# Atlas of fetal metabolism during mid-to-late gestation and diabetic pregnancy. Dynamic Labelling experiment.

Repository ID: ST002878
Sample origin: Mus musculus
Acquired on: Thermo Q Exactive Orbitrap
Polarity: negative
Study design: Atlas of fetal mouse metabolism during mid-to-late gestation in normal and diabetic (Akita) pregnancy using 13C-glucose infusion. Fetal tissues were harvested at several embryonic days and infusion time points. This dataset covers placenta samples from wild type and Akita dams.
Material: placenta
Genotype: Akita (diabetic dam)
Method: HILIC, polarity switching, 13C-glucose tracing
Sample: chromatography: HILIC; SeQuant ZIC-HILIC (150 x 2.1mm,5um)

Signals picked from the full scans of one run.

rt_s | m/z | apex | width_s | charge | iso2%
268 | 137.034 | 8.7e4 | 31 | - | -
268 | 236.917 | 3.6e4 | 25 | - | -
268 | 374.772 | 3.3e4 | 26 | - | -
268 | 182.056 | 2.9e4 | 25 | - | -
268 | 308.077 | 2.8e4 | 13 | - | -
268 | 360.796 | 2.5e4 | 26 | - | -
268 | 220.982 | 2.3e4 | 24 | - | -
268 | 381.202 | 2.0e4 | 94 | - | -
268 | 404.166 | 1.9e4 | 26 | - | -
268 | 148.951 | 1.7e4 | 51 | - | -
268 | 248.079 | 1.5e4 | 48 | - | -
268 | 287.851 | 1.5e4 | 26 | - | -
268 | 94.976 | 1.4e4 | 39 | - | -
271 | 143.033 | 3.8e4 | 69 | - | -
271 | 204.009 | 3.3e4 | 16 | - | -
271 | 183.026 | 2.8e4 | 18 | - | -
271 | 350.108 | 2.8e4 | 25 | - | -
271 | 335.050 | 2.8e4 | 12 | - | -
271 | 439.975 | 2.2e4 | 15 | - | -
271 | 185.110 | 2.2e4 | 130 | - | -
271 | 252.891 | 2.2e4 | 13 | - | -
274 | 155.045 | 2.1e5 | 25 | - | -
274 | 100.039 | 1.2e5 | 18 | - | -
274 | 294.992 | 6.0e4 | 15 | - | -
274 | 426.966 | 5.3e4 | 24 | - | -
274 | 188.035 | 5.0e4 | 25 | - | -
274 | 369.995 | 4.6e4 | 21 | - | -
274 | 114.979 | 4.4e4 | 30 | - | -
274 | 442.939 | 4.3e4 | 21 | - | -
274 | 180.032 | 4.0e4 | 22 | - | -
274 | 224.089 | 3.8e4 | 31 | - | -
274 | 133.050 | 3.6e4 | 41 | - | -
274 | 354.021 | 3.4e4 | 19 | - | -
274 | 199.037 | 2.7e4 | 36 | - | -
274 | 199.096 | 2.7e4 | 78 | - | -
274 | 255.109 | 2.4e4 | 28 | - | -
274 | 258.926 | 2.3e4 | 19 | - | -
274 | 253.085 | 2.2e4 | 63 | - | -
274 | 177.077 | 1.9e4 | 85 | - | -
274 | 186.077 | 1.8e4 | 58 | - | -
274 | 183.966 | 1.8e4 | 51 | - | -
274 | 177.091 | 1.7e4 | 51 | - | -
277 | 259.129 | 1.5e5 | 40 | - | -
277 | 160.096 | 1.0e5 | 28 | - | -
277 | 225.098 | 9.6e4 | 12 | - | -
277 | 322.059 | 8.7e4 | 12 | - | -
277 | 267.084 | 8.4e4 | 24 | - | -
277 | 360.994 | 6.8e4 | 24 | - | -
277 | 307.104 | 5.7e4 | 19 | - | -
277 | 345.020 | 5.3e4 | 19 | - | -
277 | 113.034 | 5.1e4 | 36 | - | -
277 | 342.984 | 4.9e4 | 21 | - | -
277 | 293.113 | 4.8e4 | 28 | - | -
277 | 136.050 | 4.7e4 | 151 | - | -
277 | 142.995 | 4.7e4 | 28 | - | -
277 | 301.119 | 4.5e4 | 22 | - | -
277 | 508.143 | 3.8e4 | 16 | - | -
277 | 122.035 | 3.3e4 | 46 | - | -
277 | 286.090 | 3.1e4 | 25 | - | -
277 | 166.060 | 3.0e4 | 117 | - | -
277 | 351.055 | 2.9e4 | 12 | - | -
277 | 272.089 | 2.6e4 | 18 | - | -
277 | 158.044 | 2.5e4 | 22 | - | -
277 | 573.107 | 2.5e4 | 12 | - | -
277 | 107.043 | 2.4e4 | 63 | - | -
277 | 188.092 | 2.1e4 | 47 | - | -
277 | 340.019 | 1.6e4 | 12 | - | -
280 | 281.088 | 1.9e5 | 21 | - | -
280 | 406.133 | 1.7e5 | 18 | - | -
280 | 268.070 | 1.6e5 | 21 | - | -
280 | 144.974 | 1.3e5 | 33 | - | -
280 | 192.032 | 1.2e5 | 41 | - | -
280 | 304.103 | 1.2e5 | 10 | - | -
280 | 270.083 | 1.1e5 | 21 | - | -
280 | 158.969 | 1.1e5 | 30 | - | -
280 | 364.064 | 9.2e4 | 18 | - | -
280 | 332.039 | 8.3e4 | 24 | - | -
280 | 187.084 | 8.1e4 | 46 | - | -
280 | 158.117 | 7.1e4 | 24 | - | -
280 | 470.187 | 6.4e4 | 16 | - | -
280 | 264.108 | 6.3e4 | 18 | - | -
280 | 247.165 | 5.0e4 | 9 | - | -
280 | 404.984 | 4.7e4 | 21 | - | -
280 | 240.063 | 4.2e4 | 28 | - | -
280 | 316.065 | 3.1e4 | 12 | - | -
280 | 233.077 | 2.9e4 | 18 | - | -
280 | 402.019 | 2.8e4 | 19 | - | -
280 | 478.159 | 2.7e4 | 16 | - | -
280 | 162.066 | 2.5e4 | 31 | - | -
280 | 178.053 | 2.0e4 | 41 | - | -
280 | 146.035 | 1.9e4 | 51 | - | -
280 | 137.995 | 1.6e4 | 15 | - | -
280 | 223.027 | 1.6e4 | 61 | - | -
284 | 384.151 | 1.1e5 | 18 | - | -
284 | 302.064 | 5.1e4 | 24 | - | -
284 | 123.055 | 4.7e4 | 154 | - | -
284 | 145.050 | 4.6e4 | 95 | - | -
284 | 522.063 | 4.3e4 | 18 | - | -
284 | 116.074 | 3.9e4 | 24 | - | -
284 | 481.142 | 3.6e4 | 12 | - | -
284 | 280.139 | 3.6e4 | 12 | - | -
284 | 189.077 | 3.6e4 | 66 | - | -
284 | 173.045 | 3.4e4 | 53 | - | -
284 | 154.061 | 3.4e4 | 40 | - | -
284 | 165.075 | 3.0e4 | 15 | - | -
284 | 156.064 | 2.9e4 | 69 | - | -
284 | 147.066 | 2.9e4 | 38 | - | -
284 | 185.081 | 2.9e4 | 140 | - | -
284 | 131.034 | 2.7e4 | 46 | - | -
284 | 539.185 | 2.7e4 | 12 | - | -
284 | 152.070 | 2.7e4 | 101 | - | -
284 | 121.039 | 2.3e4 | 98 | - | -
284 | 144.055 | 2.3e4 | 108 | - | -
284 | 200.103 | 2.3e4 | 12 | - | -
284 | 220.118 | 2.2e4 | 28 | - | -
284 | 357.124 | 2.0e4 | 12 | - | -
284 | 205.158 | 1.8e4 | 61 | - | -
284 | 74.989 | 1.7e4 | 98 | - | -
287 | 300.009 | 1.4e5 | 24 | - | -
287 | 171.076 | 1.3e5 | 24 | - | -
287 | 320.160 | 1.3e5 | 18 | - | -
287 | 181.035 | 9.8e4 | 18 | - | -
287 | 297.004 | 9.4e4 | 18 | - | -
287 | 512.184 | 8.0e4 | 14 | - | -
287 | 281.030 | 6.9e4 | 18 | - | -
287 | 746.341 | 6.5e4 | 14 | - | -
287 | 128.070 | 6.4e4 | 33 | - | -
287 | 141.065 | 6.4e4 | 15 | - | -
287 | 629.263 | 6.3e4 | 14 | - | -
287 | 249.006 | 5.7e4 | 12 | - | -
287 | 127.075 | 5.4e4 | 27 | - | -
287 | 142.065 | 5.4e4 | 15 | - | -
287 | 157.097 | 4.5e4 | 21 | - | -
287 | 863.420 | 4.4e4 | 14 | - | -
287 | 140.070 | 4.3e4 | 111 | - | -
287 | 534.166 | 4.2e4 | 14 | - | -
287 | 134.081 | 4.0e4 | 21 | - | -
287 | 117.067 | 3.5e4 | 18 | - | -
287 | 450.184 | 3.3e4 | 14 | - | -
287 | 240.045 | 3.2e4 | 21 | - | -
287 | 378.949 | 3.1e4 | 14 | - | -
287 | 192.102 | 3.0e4 | 21 | - | -
287 | 209.065 | 2.8e4 | 14 | - | -
287 | 201.076 | 2.7e4 | 98 | - | -
287 | 443.122 | 2.6e4 | 24 | - | -
287 | 173.962 | 2.6e4 | 27 | - | -
287 | 143.045 | 2.3e4 | 21 | - | -
287 | 240.142 | 2.1e4 | 91 | - | -
287 | 279.098 | 2.1e4 | 12 | - | -
287 | 111.044 | 2.1e4 | 104 | - | -
289 | 433.061 | 2.0e5 | 21 | - | -
289 | 253.018 | 1.8e5 | 15 | - | -
289 | 81.044 | 1.6e5 | 18 | - | -
289 | 417.088 | 1.2e5 | 21 | - | -
289 | 373.098 | 1.2e5 | 24 | - | -
289 | 160.060 | 1.0e5 | 24 | - | -
289 | 196.027 | 1.0e5 | 24 | - | -
289 | 377.983 | 9.6e4 | 21 | - | -
289 | 125.034 | 9.0e4 | 24 | - | -
289 | 118.049 | 8.2e4 | 30 | - | -
289 | 495.062 | 8.0e4 | 21 | - | -
289 | 171.065 | 7.7e4 | 33 | - | -
289 | 198.991 | 7.5e4 | 56 | - | -
289 | 550.140 | 6.7e4 | 18 | - | -
289 | 116.067 | 6.2e4 | 14 | - | -
289 | 168.040 | 6.0e4 | 15 | - | -
289 | 612.140 | 5.8e4 | 18 | - | -
289 | 238.009 | 5.3e4 | 21 | - | -
289 | 667.218 | 5.2e4 | 14 | - | -
289 | 265.020 | 4.7e4 | 18 | - | -
289 | 729.219 | 4.6e4 | 14 | - | -
289 | 278.027 | 4.1e4 | 18 | - | -
289 | 252.022 | 4.1e4 | 15 | - | -
289 | 127.050 | 4.1e4 | 111 | - | -
289 | 302.034 | 3.4e4 | 53 | - | -
289 | 651.245 | 3.4e4 | 14 | - | -
289 | 846.297 | 3.3e4 | 14 | - | -
289 | 212.029 | 3.0e4 | 21 | - | -
289 | 572.121 | 2.9e4 | 14 | - | -
289 | 435.059 | 2.8e4 | 14 | - | -
289 | 242.114 | 2.7e4 | 15 | - | -
289 | 116.065 | 2.6e4 | 21 | - | -
289 | 227.103 | 2.5e4 | 30 | - | -
289 | 395.106 | 2.5e4 | 12 | - | -
289 | 211.082 | 2.4e4 | 18 | - | -
289 | 134.924 | 2.1e4 | 34 | - | -
289 | 211.108 | 2.1e4 | 56 | - | -
289 | 328.064 | 2.0e4 | 14 | - | -
292 | 337.965 | 1.5e5 | 27 | - | -
292 | 415.939 | 1.2e5 | 21 | - | -
292 | 256.020 | 1.0e5 | 27 | - | -
292 | 433.192 | 9.3e4 | 30 | - | -
292 | 533.017 | 8.1e4 | 18 | - | -
292 | 650.096 | 6.5e4 | 18 | - | -
292 | 293.976 | 6.3e4 | 27 | - | -
292 | 187.096 | 6.2e4 | 66 | - | -
292 | 271.993 | 6.2e4 | 21 | - | -
292 | 399.965 | 6.0e4 | 21 | - | -
292 | 253.983 | 5.9e4 | 24 | - | -
292 | 246.108 | 5.3e4 | 21 | - | -
292 | 150.946 | 5.3e4 | 30 | - | -
292 | 517.043 | 4.4e4 | 21 | - | -
292 | 389.072 | 4.3e4 | 21 | - | -
292 | 455.043 | 3.9e4 | 18 | - | -
292 | 634.122 | 3.8e4 | 14 | - | -
292 | 239.967 | 3.8e4 | 18 | - | -
292 | 188.902 | 3.6e4 | 85 | - | -
292 | 201.087 | 3.4e4 | 21 | - | -
292 | 767.174 | 3.1e4 | 14 | - | -
292 | 262.903 | 3.1e4 | 21 | - | -
292 | 263.871 | 3.0e4 | 50 | - | -
292 | 197.896 | 2.8e4 | 18 | - | -
292 | 321.991 | 2.8e4 | 24 | - | -
292 | 471.017 | 2.8e4 | 14 | - | -
292 | 554.999 | 2.7e4 | 14 | - | -
292 | 226.959 | 2.6e4 | 15 | - | -
292 | 319.150 | 2.5e4 | 11 | - | -
292 | 72.992 | 2.4e4 | 59 | - | -
292 | 294.178 | 2.3e4 | 72 | - | -
292 | 279.959 | 2.3e4 | 21 | - | -
292 | 236.104 | 2.1e4 | 98 | - | -
292 | 275.952 | 2.0e4 | 18 | - | -
292 | 221.154 | 1.9e4 | 91 | - | -
292 | 380.949 | 1.6e4 | 15 | - | -
295 | 353.939 | 2.1e5 | 21 | - | -
295 | 205.082 | 2.1e5 | 21 | - | -
295 | 108.019 | 1.9e5 | 18 | - | -
295 | 152.022 | 1.6e5 | 18 | - | -
295 | 103.039 | 7.5e4 | 31 | - | -
295 | 244.947 | 5.7e4 | 18 | - | -
295 | 113.023 | 5.5e4 | 59 | - | -
295 | 307.083 | 5.3e4 | 18 | - | -
295 | 437.921 | 5.1e4 | 14 | - | -
295 | 338.108 | 4.9e4 | 24 | - | -
295 | 150.017 | 4.7e4 | 15 | - | -
295 | 309.949 | 4.5e4 | 24 | - | -
295 | 355.937 | 4.4e4 | 21 | - | -
295 | 84.008 | 3.8e4 | 103 | - | -
295 | 161.055 | 3.4e4 | 14 | - | -
295 | 278.001 | 3.3e4 | 27 | - | -
295 | 515.895 | 2.9e4 | 12 | - | -
295 | 375.921 | 2.6e4 | 24 | - | -
295 | 266.952 | 2.6e4 | 18 | - | -
295 | 343.113 | 2.6e4 | 12 | - | -
295 | 348.897 | 2.6e4 | 14 | - | -
295 | 199.060 | 2.3e4 | 101 | - | -
295 | 90.934 | 2.2e4 | 33 | - | -
295 | 169.086 | 2.2e4 | 38 | - | -
295 | 251.076 | 2.0e4 | 15 | - | -
295 | 282.887 | 2.0e4 | 21 | - | -
295 | 168.057 | 1.9e4 | 91 | - | -
295 | 172.097 | 1.7e4 | 24 | - | -
298 | 453.895 | 6.2e4 | 14 | - | -
298 | 166.017 | 3.7e4 | 43 | - | -
298 | 228.974 | 3.0e4 | 12 | - | -
298 | 159.005 | 2.3e4 | 41 | - | -
298 | 245.036 | 2.3e4 | 50 | - | -
298 | 156.065 | 2.2e4 | 40 | - | -
301 | 119.033 | 9.7e4 | 19 | - | -
301 | 108.028 | 8.3e4 | 16 | - | -
301 | 301.042 | 6.3e4 | 53 | - | -
301 | 208.985 | 4.6e4 | 16 | - | -
301 | 310.793 | 3.2e4 | 13 | - | -
301 | 145.122 | 2.1e4 | 70 | - | -
301 | 244.905 | 2.0e4 | 26 | - | -
304 | 110.060 | 1.1e5 | 19 | - | -
304 | 192.005 | 4.9e4 | 19 | - | -
304 | 155.001 | 4.8e4 | 13 | - | -
304 | 177.039 | 2.7e4 | 52 | - | -
304 | 223.027 | 2.3e4 | 29 | - | -
304 | 205.159 | 1.8e4 | 29 | - | -
304 | 312.171 | 1.8e4 | 32 | - | -
304 | 126.055 | 1.7e4 | 29 | - | -
304 | 199.133 | 1.5e4 | 23 | - | -
308 | 154.049 | 1.8e5 | 19 | - | -
308 | 136.039 | 1.6e5 | 23 | - | -
308 | 200.941 | 1.0e5 | 85 | - | -
308 | 292.166 | 5.6e4 | 19 | - | -
308 | 247.972 | 3.5e4 | 16 | - | -
308 | 344.822 | 3.1e4 | 32 | - | -
308 | 329.918 | 2.8e4 | 13 | - | -
308 | 78.965 | 2.1e4 | 104 | - | -
308 | 425.903 | 1.5e4 | 16 | - | -
311 | 163.060 | 1.6e5 | 23 | - | -
311 | 169.001 | 1.1e5 | 20 | - | -
311 | 222.097 | 9.3e4 | 26 | - | -
311 | 131.045 | 7.4e4 | 20 | - | -
311 | 138.969 | 4.7e4 | 35 | - | -
311 | 241.093 | 4.5e4 | 23 | - | -
311 | 325.845 | 3.3e4 | 32 | - | -
311 | 636.620 | 3.2e4 | 29 | - | -
311 | 326.850 | 2.5e4 | 23 | - | -
311 | 132.922 | 2.4e4 | 22 | - | -
311 | 322.840 | 2.3e4 | 29 | - | -
311 | 400.788 | 2.2e4 | 29 | - | -
311 | 116.927 | 2.1e4 | 29 | - | -
311 | 463.757 | 2.1e4 | 26 | - | -
311 | 117.054 | 1.8e4 | 29 | - | -
311 | 382.817 | 1.8e4 | 16 | - | -
311 | 545.702 | 1.4e4 | 23 | - | -
314 | 181.027 | 2.0e5 | 23 | - | -
314 | 242.077 | 1.4e5 | 23 | - | -
314 | 175.061 | 3.7e4 | 94 | - | -
314 | 306.913 | 3.5e4 | 13 | - | -
314 | 224.967 | 3.2e4 | 13 | - | -
314 | 228.087 | 3.1e4 | 16 | - | -
314 | 536.702 | 2.9e4 | 29 | - | -
314 | 337.161 | 2.9e4 | 13 | - | -
314 | 202.118 | 2.6e4 | 16 | - | -
314 | 222.890 | 2.5e4 | 35 | - | -
314 | 220.082 | 2.5e4 | 41 | - | -
314 | 150.990 | 2.3e4 | 13 | - | -
314 | 245.042 | 2.2e4 | 13 | - | -
314 | 158.949 | 1.9e4 | 26 | - | -
314 | 324.071 | 1.8e4 | 16 | - | -
314 | 253.085 | 1.7e4 | 13 | - | -
314 | 563.674 | 1.7e4 | 23 | - | -
314 | 126.904 | 1.6e4 | 26 | - | -
317 | 260.879 | 1.8e5 | 42 | - | -
317 | 216.027 | 1.3e5 | 19 | - | -
317 | 139.042 | 1.3e5 | 19 | - | -
317 | 172.037 | 1.3e5 | 16 | - | -
317 | 784.147 | 1.2e5 | 23 | 1 | -
317 | 138.038 | 9.9e4 | 19 | - | -
317 | 161.956 | 5.7e4 | 60 | - | -
317 | 290.087 | 5.5e4 | 33 | - | -
317 | 231.020 | 5.2e4 | 57 | - | -
317 | 269.879 | 4.8e4 | 41 | - | -
317 | 195.053 | 4.8e4 | 16 | - | -
317 | 117.067 | 4.6e4 | 13 | - | -
317 | 280.033 | 3.9e4 | 20 | - | -
317 | 266.010 | 3.9e4 | 103 | - | -
317 | 270.064 | 3.5e4 | 19 | - | -
317 | 434.734 | 3.1e4 | 22 | - | -
317 | 255.087 | 2.6e4 | 23 | - | -
317 | 95.024 | 2.4e4 | 130 | - | -
317 | 186.077 | 2.1e4 | 32 | - | -
317 | 82.973 | 1.8e4 | 29 | - | -
317 | 620.646 | 1.8e4 | 13 | - | -
317 | 538.726 | 1.7e4 | 19 | - | -
317 | 94.982 | 1.6e4 | 49 | - | -
317 | 198.913 | 1.4e4 | 16 | - | -
320 | 391.570 | 1.4e5 | 19 | 2 | -
320 | 281.017 | 1.2e5 | 19 | - | -
320 | 398.790 | 8.5e4 | 35 | - | -
320 | 423.765 | 8.1e4 | 36 | - | -
320 | 439.738 | 8.1e4 | 33 | - | -
320 | 283.068 | 7.2e4 | 19 | - | -
320 | 144.065 | 6.8e4 | 22 | - | -
320 | 125.958 | 6.4e4 | 36 | - | -
320 | 401.783 | 5.5e4 | 36 | - | -
320 | 132.029 | 5.0e4 | 19 | - | -
320 | 479.730 | 4.1e4 | 32 | - | -
320 | 202.082 | 3.6e4 | 29 | - | -
320 | 822.102 | 3.2e4 | 16 | - | -
320 | 561.676 | 3.1e4 | 26 | - | -
320 | 141.953 | 3.0e4 | 29 | - | -
320 | 127.039 | 2.9e4 | 69 | - | -
320 | 183.040 | 2.8e4 | 13 | - | -
320 | 262.877 | 2.8e4 | 35 | - | -
320 | 336.984 | 2.7e4 | 16 | - | -
320 | 652.593 | 2.7e4 | 22 | - | -
320 | 577.650 | 2.5e4 | 29 | - | -
320 | 185.117 | 2.3e4 | 39 | - | -
320 | 209.065 | 1.9e4 | 13 | - | -
320 | 184.928 | 1.9e4 | 32 | - | -
320 | 139.980 | 1.6e4 | 20 | - | -
324 | 496.710 | 1.9e5 | 32 | - | -
324 | 342.824 | 1.4e5 | 39 | - | -
324 | 436.772 | 1.1e5 | 39 | - | -
324 | 416.762 | 9.7e4 | 36 | - | -
324 | 258.181 | 7.6e4 | 19 | - | -
324 | 498.708 | 7.3e4 | 32 | - | -
324 | 480.736 | 7.1e4 | 35 | - | -
324 | 552.676 | 6.3e4 | 32 | - | -
324 | 568.650 | 6.0e4 | 29 | - | -
324 | 634.621 | 5.5e4 | 32 | - | -
324 | 458.754 | 4.6e4 | 32 | - | -
324 | 392.783 | 3.9e4 | 29 | - | -
324 | 438.770 | 3.8e4 | 35 | - | -
324 | 343.817 | 3.6e4 | 32 | - | -
324 | 366.793 | 3.5e4 | 26 | - | -
324 | 618.648 | 3.5e4 | 26 | - | -
324 | 596.666 | 3.4e4 | 29 | - | -
324 | 536.727 | 3.4e4 | 32 | - | -
324 | 495.705 | 3.4e4 | 29 | - | -
324 | 300.858 | 3.3e4 | 39 | - | -
324 | 407.791 | 3.2e4 | 32 | - | -
324 | 574.683 | 3.1e4 | 26 | - | -
324 | 614.638 | 3.0e4 | 22 | - | -
324 | 326.814 | 2.7e4 | 29 | - | -
324 | 162.952 | 2.4e4 | 26 | - | -
324 | 420.798 | 2.2e4 | 32 | - | -
324 | 272.846 | 1.9e4 | 16 | - | -
324 | 539.694 | 1.8e4 | 19 | - | -
324 | 497.701 | 1.5e4 | 26 | - | -
327 | 150.041 | 1.7e5 | 19 | - | -
327 | 298.860 | 1.6e5 | 48 | - | -
327 | 360.796 | 1.6e5 | 36 | - | -
327 | 432.736 | 1.5e5 | 26 | - | -
